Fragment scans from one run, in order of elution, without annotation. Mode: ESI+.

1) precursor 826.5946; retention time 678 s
685.4148 20
430.9268 44
420.8940 26
362.9260 29
270.9816 21
226.9514 59
184.0780 23
165.1485 29
164.1439 100
162.1306 35
161.1059 25
158.9626 32
146.9781 20
135.1039 32

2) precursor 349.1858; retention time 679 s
349.1867 100
347.2169 17
346.8425 11
331.2254 20
308.0899 16
277.1642 23
268.9918 19
224.0867 24
215.0659 23
129.9922 22

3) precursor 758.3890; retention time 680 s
758.3864 66
614.5829 32
420.8885 42
375.9423 28
352.9028 47
326.8968 30
268.9493 28
226.9509 100
216.9255 49
200.9524 30
184.0720 75
178.0262 31
158.9645 28
99.1186 29

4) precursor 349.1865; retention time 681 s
349.1861 100
347.1613 6
332.3310 19
278.1790 21
232.0603 16
150.1388 19
129.9899 26
119.0505 25
107.0873 18

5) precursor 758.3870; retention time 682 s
758.3981 56
755.3973 21
662.5938 15
619.5197 14
420.8684 14
362.9265 20
339.2968 15
336.9274 17
265.9629 16
226.9527 100
216.9203 16
184.0747 44
158.9665 30
121.1005 14

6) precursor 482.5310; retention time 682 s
482.5308 100
480.5583 17
358.8686 19
311.9304 17
301.9240 19
276.9688 17
256.1161 18
254.2808 45
252.2672 18
230.2464 19
213.0074 18
189.0116 16
158.9659 22
146.9999 17

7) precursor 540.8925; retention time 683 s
538.6202 26
538.3770 13
501.3446 18
441.2084 12
380.8823 16
302.3011 12
282.3136 13
282.2802 13
256.2658 13
242.9292 14
226.9510 21
224.1016 16
200.9518 100
135.0025 26

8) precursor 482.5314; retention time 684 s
482.5325 100
464.5183 28
381.4418 21
347.2503 23
258.2816 47
254.2884 28
226.9559 20
223.0957 19
214.2553 22
190.9235 22
175.1541 22
171.0562 24
162.9425 22
123.0443 26

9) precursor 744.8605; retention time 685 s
406.9578 37
404.9160 43
401.9426 30
364.2612 26
336.9308 100
270.9778 53
265.9641 44
265.1798 27
226.9551 77
200.9529 66
184.0744 42
165.0963 26
163.0009 26
158.9671 38

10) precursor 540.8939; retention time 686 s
524.4243 14
447.9181 16
434.8937 13
283.3244 24
273.1794 17
265.9651 23
240.2719 14
226.0813 16
202.9880 20
201.9577 15
200.9526 100
158.9667 14
135.0040 29
129.9901 21

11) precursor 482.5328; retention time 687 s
482.5345 100
464.5169 25
438.4620 12
316.1627 13
282.3229 16
279.1192 12
261.0477 13
258.2784 25
254.2922 21
226.2540 16
214.2524 10
209.0841 11
140.9612 12
129.9854 11

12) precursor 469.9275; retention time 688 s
467.3223 37
381.2086 36
265.9639 33
251.1621 37
230.1210 32
217.1109 33
200.9562 75
197.9765 49
179.1006 44
158.9644 64
129.9885 100
122.0969 35
121.0633 36
90.9781 60

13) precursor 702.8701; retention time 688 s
430.9182 19
363.9214 7
362.9300 36
340.2915 10
339.2876 8
309.2823 7
294.9390 18
237.1111 6
230.9266 7
226.9538 100
186.1278 7
181.0582 6
159.9686 7
158.9648 10

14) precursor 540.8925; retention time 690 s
538.5822 20
495.4841 17
404.9156 14
378.9194 13
336.9309 41
327.1559 12
270.9792 46
268.9526 17
265.9659 43
226.9545 20
200.9538 100
158.9667 17
136.0006 12
135.0029 27

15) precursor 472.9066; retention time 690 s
471.3354 42
428.4639 28
255.1233 27
203.1497 38
203.0731 30
200.9578 49
199.0096 33
158.9641 63
135.0016 100
134.8680 28
132.9886 28
129.9922 27
107.9727 34
106.9535 43

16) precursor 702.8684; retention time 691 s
430.9206 10
363.9305 4
362.9289 29
339.2879 7
294.9415 8
227.9603 4
226.9534 100
158.9634 7

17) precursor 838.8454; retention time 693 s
774.5355 13
566.8976 13
498.9031 34
462.9229 10
431.9204 16
430.9149 100
363.9228 14
362.9247 82
294.9385 26
226.9527 71
175.1277 10
159.1139 11
158.9677 18
129.9899 12

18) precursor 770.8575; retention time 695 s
431.9180 12
430.9158 36
377.1974 7
365.2038 7
364.9327 7
363.9284 11
362.9294 55
336.9291 8
294.9389 26
227.9575 11
226.9531 100
184.0783 20
158.9655 13
135.0090 7

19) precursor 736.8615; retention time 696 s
678.8395 38
592.5571 37
559.8268 34
524.8163 33
468.9543 33
466.2345 32
354.9096 40
336.9182 52
265.9599 34
258.1649 38
242.9261 37
226.9512 87
189.0444 41
158.9646 100

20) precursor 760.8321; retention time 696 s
540.8163 44
494.5897 48
442.9073 50
421.9102 47
420.9030 41
362.9300 63
352.9002 100
276.9224 46
265.9603 41
228.9541 44
226.9533 69
218.9270 44
216.9217 53
158.9641 83

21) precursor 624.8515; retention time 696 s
557.2869 32
520.5892 37
492.5514 33
413.9399 30
362.9216 45
284.9245 33
282.3250 31
251.1274 29
226.9548 100
218.9211 48
216.9302 47
200.9552 55
158.9664 44
90.9846 39

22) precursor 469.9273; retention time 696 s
467.5547 40
410.2917 47
384.1792 31
281.1678 30
274.1144 31
265.9691 36
263.1291 30
254.2816 38
226.9529 30
200.9527 47
197.9805 43
158.9647 85
136.1074 29
129.9888 100

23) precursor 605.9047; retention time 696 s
549.3986 24
446.9120 24
403.2074 24
387.0321 26
345.1544 23
336.9337 24
265.9616 87
230.0606 26
226.9569 38
216.9672 30
200.9550 100
158.9680 42
129.9861 30
113.0585 28

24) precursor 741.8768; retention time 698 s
702.3388 37
683.5052 34
560.8350 27
557.5031 27
490.9758 27
424.2681 29
404.9098 63
336.9350 90
294.9414 52
268.9428 31
265.9630 59
226.9532 100
200.9529 77
135.0070 30

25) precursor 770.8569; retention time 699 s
711.5367 8
702.3273 12
498.9154 10
498.9053 11
431.9187 17
430.9179 40
364.9327 11
363.9346 18
362.9308 56
294.9435 14
227.9580 10
226.9543 100
184.0767 8
146.9902 10

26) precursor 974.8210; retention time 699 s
770.8691 34
635.9313 20
634.8824 100
626.8398 20
567.9052 35
566.8877 64
498.9005 64
469.9245 22
430.9163 63
378.9194 20
362.9365 77
253.0138 19
226.9525 44
200.9601 23

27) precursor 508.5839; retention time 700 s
508.5851 100
506.5730 7
506.2628 7
505.3363 7
410.9208 8
270.3084 7
253.0834 7
242.2871 8
235.1233 7
226.9529 7
221.0789 6
174.9461 8
129.9831 7
123.1172 10

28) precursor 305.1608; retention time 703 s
305.1605 100
289.1798 14
286.1554 19
276.1612 23
261.1346 14
248.1214 25
213.2370 35
212.2357 47
202.0760 17
171.0666 27
104.0041 18
91.0568 51

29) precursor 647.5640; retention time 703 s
647.5627 100
645.5519 23
645.4916 18
644.5878 11
465.5343 11
352.3908 11
342.3075 11
328.6804 11
283.3161 11
282.3180 42
226.9596 13
158.9648 11
150.1242 12
113.0564 11

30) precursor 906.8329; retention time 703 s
828.8179 16
703.8569 16
566.9002 40
498.9094 57
431.9289 21
430.9170 89
408.7491 17
366.9097 16
362.9309 32
249.1633 21
229.0956 16
226.9534 100
216.9203 25
158.9680 28

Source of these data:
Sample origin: Homo sapiens
MS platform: maXis
Preparation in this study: Sputum extracted sequentially with ethyl acetate then methanol, dried, redissolved in methanol. Bruker maXis qTOF, water/acetonitrile gradient with 0.1% formic acid, positive mode data-dependent MS/MS.
Clinical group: cystic fibrosis
Material: sputum
Extract: ethyl acetate then methanol
Method: maXis qTOF, positive mode
Project: 4y longitudinal
Repository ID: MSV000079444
